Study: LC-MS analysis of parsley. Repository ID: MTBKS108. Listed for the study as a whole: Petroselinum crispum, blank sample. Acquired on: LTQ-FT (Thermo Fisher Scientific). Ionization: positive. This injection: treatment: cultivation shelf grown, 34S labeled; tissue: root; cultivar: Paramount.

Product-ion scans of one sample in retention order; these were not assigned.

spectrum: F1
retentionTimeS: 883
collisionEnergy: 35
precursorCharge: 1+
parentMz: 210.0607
mass_to_charge: [192.860,174.913]
I: [100,6]

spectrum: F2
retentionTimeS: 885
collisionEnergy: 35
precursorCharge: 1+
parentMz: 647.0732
mass_to_charge: [439.070,455.104,421.019]
I: [100,64,5]

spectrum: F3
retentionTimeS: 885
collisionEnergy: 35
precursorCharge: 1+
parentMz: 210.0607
mass_to_charge: [192.861,174.950]
I: [100,6]

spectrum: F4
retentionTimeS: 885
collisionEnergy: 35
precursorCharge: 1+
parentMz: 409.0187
mass_to_charge: [391.033,319.077,346.988,363.055,373.036,275.045,344.921]
I: [100,11,8,7,4,3,1]

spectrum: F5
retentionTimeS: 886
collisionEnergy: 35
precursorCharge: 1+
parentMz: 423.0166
mass_to_charge: [405.177,317.169,387.184,361.135,261.055,335.054,229.263,327.088,247.029,363.076]
I: [100,22,22,10,4,2,1,1,1,1]

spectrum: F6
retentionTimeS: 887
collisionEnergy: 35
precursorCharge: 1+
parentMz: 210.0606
mass_to_charge: [192.869,174.994]
I: [100,7]

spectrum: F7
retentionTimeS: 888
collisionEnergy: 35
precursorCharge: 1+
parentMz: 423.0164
mass_to_charge: [405.064,387.142,317.162,361.107,230.915,335.404,215.035,362.966]
I: [100,23,12,6,2,1,1,1]

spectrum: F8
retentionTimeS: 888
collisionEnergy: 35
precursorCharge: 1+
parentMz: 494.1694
mass_to_charge: [152.007,475.542,476.553,206.003,418.968]
I: [100,19,9,8,8]

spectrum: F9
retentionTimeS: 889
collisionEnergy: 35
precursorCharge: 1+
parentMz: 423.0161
mass_to_charge: [405.049,317.226,387.180,361.133,215.018,230.879,172.088,289.005,379.384,327.139,319.105]
I: [100,13,13,9,5,4,2,1,1,1,1]

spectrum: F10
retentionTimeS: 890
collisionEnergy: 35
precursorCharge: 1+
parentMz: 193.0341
mass_to_charge: [174.847,146.809,165.161]
I: [100,10,1]

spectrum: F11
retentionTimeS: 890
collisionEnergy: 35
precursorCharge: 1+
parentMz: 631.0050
mass_to_charge: [439.112,420.907,534.192,423.148,348.857,586.449,319.062,404.915,613.587,403.131]
I: [100,7,6,5,4,2,1,1,1,1]

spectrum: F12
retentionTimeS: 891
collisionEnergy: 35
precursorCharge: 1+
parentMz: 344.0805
mass_to_charge: [326.066,152.014,268.980,280.263,327.117,221.050,269.706,334.754,281.946,134.981,264.069,301.196,322.253,120.143]
I: [100,41,29,6,5,5,4,3,3,2,2,2,2,2]
